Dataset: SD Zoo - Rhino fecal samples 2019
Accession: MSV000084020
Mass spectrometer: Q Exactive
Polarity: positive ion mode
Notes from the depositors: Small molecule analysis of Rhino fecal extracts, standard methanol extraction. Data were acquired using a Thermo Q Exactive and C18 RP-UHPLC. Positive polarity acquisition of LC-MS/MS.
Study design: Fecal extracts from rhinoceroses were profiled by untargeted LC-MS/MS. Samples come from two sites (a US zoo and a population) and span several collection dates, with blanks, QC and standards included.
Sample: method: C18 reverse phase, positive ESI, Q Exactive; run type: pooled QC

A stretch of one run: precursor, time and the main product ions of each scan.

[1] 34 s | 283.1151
Major (over 25%): m/z 283.1128
Moderate (5 to 25%): m/z 239.1025; 101.0596; 70.0655; 72.0813; 265.1197; 182.1182; 84.0809; 136.0621; 87.0443; 265.1551; 118.0866; 264.1222; 183.2309
Minor (up to 5%): m/z 169.0582; 166.0864; 55.0547; 54.9434; 183.1131; 166.0495; 128.9574; 131.9892; 189.8095

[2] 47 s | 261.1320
Major (over 25%): m/z 261.1309
Moderate (5 to 25%): m/z 86.0965; 132.1020
Minor (up to 5%): m/z 84.0447

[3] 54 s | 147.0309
Major (over 25%): m/z 124.0150
Moderate (5 to 25%): m/z 142.0255; 97.0076; 118.0654; 122.0190
Minor (up to 5%): m/z 147.0309; 91.0541; 119.0493; 84.0809; 130.0289; 119.0856

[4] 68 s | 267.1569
Major (over 25%): m/z 267.1567
Moderate (5 to 25%): m/z 130.0863; 121.8886; 221.1353; 67.9459

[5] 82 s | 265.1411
Major (over 25%): m/z 120.0808; 265.1399; 198.0503
Moderate (5 to 25%): m/z 161.1121; 156.9150

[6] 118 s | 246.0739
Major (over 25%): m/z 86.0965
Moderate (5 to 25%): m/z 246.0739; 228.1598; 186.1486; 210.1484; 101.0605; 87.0998
Minor (up to 5%): m/z 84.9899; 59.0374; 139.9184; 157.9778; 67.9671

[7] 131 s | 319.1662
Major (over 25%): m/z 319.1650; 219.1127
Moderate (5 to 25%): m/z 254.1375; 152.0254

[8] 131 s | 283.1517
Major (over 25%): m/z 283.1518
Moderate (5 to 25%): m/z 188.0698; 146.0592; 107.0490; 84.0804; 131.9174; 132.9438

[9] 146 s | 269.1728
Major (over 25%): m/z 269.1725
Moderate (5 to 25%): m/z 127.0756; 223.1443; 109.0651; 181.0836; 85.0651; 182.0869; 251.1284
Minor (up to 5%): m/z 137.0600; 81.0699

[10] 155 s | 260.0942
Major (over 25%): m/z 260.0952
Moderate (5 to 25%): m/z 101.0596; 256.0028; 84.0808; 213.0995; 160.0432; 112.0758; 55.0549
Minor (up to 5%): m/z 73.9648; 65.0360; 59.0537

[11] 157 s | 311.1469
Major (over 25%): m/z 311.1463
Moderate (5 to 25%): m/z 162.1121; 293.1361; 84.0810
Minor (up to 5%): m/z 293.0802; 107.0491; 144.1018; 251.0710; 265.0815; 137.0234; 94.8901; 123.0423; 180.0707; 60.9798; 59.9687

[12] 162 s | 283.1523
Major (over 25%): m/z 283.1506
Moderate (5 to 25%): m/z 239.1255; 214.1382; 106.0304; 84.0811; 123.0442; 207.1375; 143.1811; 154.9116; 83.0495; 144.9922

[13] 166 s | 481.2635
Major (over 25%): m/z 481.2642
Moderate (5 to 25%): m/z 156.0770; 110.0714; 298.2000; 166.1589; 84.0806; 290.0333; 58.9690; 60.0056

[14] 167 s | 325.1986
Major (over 25%): m/z 325.1996; 279.1709
Moderate (5 to 25%): m/z 233.1645; 164.0708; 307.1635; 261.1604; 182.0816; 81.0701; 95.0863

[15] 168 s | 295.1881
Major (over 25%): m/z 295.1888
Moderate (5 to 25%): m/z 278.1752; 237.1101; 277.0871
Minor (up to 5%): m/z 292.2669; 221.0980; 111.9700; 253.9470; 83.0130

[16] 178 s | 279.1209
Major (over 25%): m/z 279.1205
Moderate (5 to 25%): m/z 149.0229; 191.1045
Minor (up to 5%): m/z 84.0811; 255.8534; 200.0964; 70.0652

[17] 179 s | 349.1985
Major (over 25%): m/z 349.1989
Moderate (5 to 25%): m/z 331.1891; 123.1164; 84.0811; 202.1077
Minor (up to 5%): m/z 100.0240; 101.0599; 100.9338

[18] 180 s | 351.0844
Major (over 25%): m/z 351.0847; 123.1170; 84.0808; 315.2019; 202.1078; 320.9905
Moderate (5 to 25%): m/z 281.0951; 111.0071; 274.8747; 142.9231; 71.0908

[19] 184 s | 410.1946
Major (over 25%): m/z 410.1925
Minor (up to 5%): m/z 313.0701; 66.9808; 79.0221; 109.0123

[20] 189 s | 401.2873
Major (over 25%): m/z 401.2876
Minor (up to 5%): m/z 383.2047; 323.8128; 114.9511

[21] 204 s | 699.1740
Major (over 25%): m/z 387.0752; 369.0646; 343.0853; 325.0747
Moderate (5 to 25%): m/z 388.0774; 249.0439; 370.0695; 344.0884
Minor (up to 5%): m/z 361.1733; 299.0953; 410.0920; 267.0540; 317.1064; 361.0963; 326.0771; 307.0643

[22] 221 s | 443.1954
Major (over 25%): m/z 259.0856; 277.0962; 443.1963; 241.0747
Moderate (5 to 25%): m/z 260.0886
Minor (up to 5%): m/z 160.0970; 302.1972; 278.1001; 223.0639; 118.0863

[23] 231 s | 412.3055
Major (over 25%): m/z 412.3111
Moderate (5 to 25%): m/z 84.0808
Minor (up to 5%): m/z 311.2787; 310.3165; 93.0703

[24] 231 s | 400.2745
Major (over 25%): m/z 400.2769
Moderate (5 to 25%): m/z 276.1238; 116.0708; 242.2097; 311.1026; 66.0695

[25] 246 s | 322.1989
Major (over 25%): m/z 322.2003
Moderate (5 to 25%): m/z 81.0701; 95.0857; 107.0855; 109.1013; 119.0856; 277.1790; 67.0548; 121.1013; 131.0852; 93.0701; 123.1166; 125.0961; 95.0489; 135.1167; 91.0544; 165.0911; 97.1013

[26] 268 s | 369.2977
Major (over 25%): m/z 369.2989
Minor (up to 5%): m/z 123.0413; 81.0698; 123.0802; 285.0847; 58.0657; 183.0627; 275.0596; 183.0995; 129.0113; 164.1096; 78.9760; 70.9885; 92.0581; 69.0450

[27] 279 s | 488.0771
Major (over 25%): m/z 187.9834; 470.0649
Moderate (5 to 25%): m/z 471.0710; 255.9936; 382.3263; 260.9318; 433.3938; 305.1855; 130.1489; 82.1137
Minor (up to 5%): m/z 71.0868

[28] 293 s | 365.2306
Major (over 25%): m/z 365.2302
Minor (up to 5%): m/z 135.1156; 80.9077

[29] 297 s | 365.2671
Major (over 25%): m/z 365.2675
Minor (up to 5%): m/z 307.2723; 240.2327; 126.0526; 262.2134; 162.8858; 308.2805; 246.2495; 108.8429

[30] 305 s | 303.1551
Major (over 25%): m/z 303.1548
Moderate (5 to 25%): m/z 109.1018; 81.0701; 121.1000; 95.0858; 130.1128
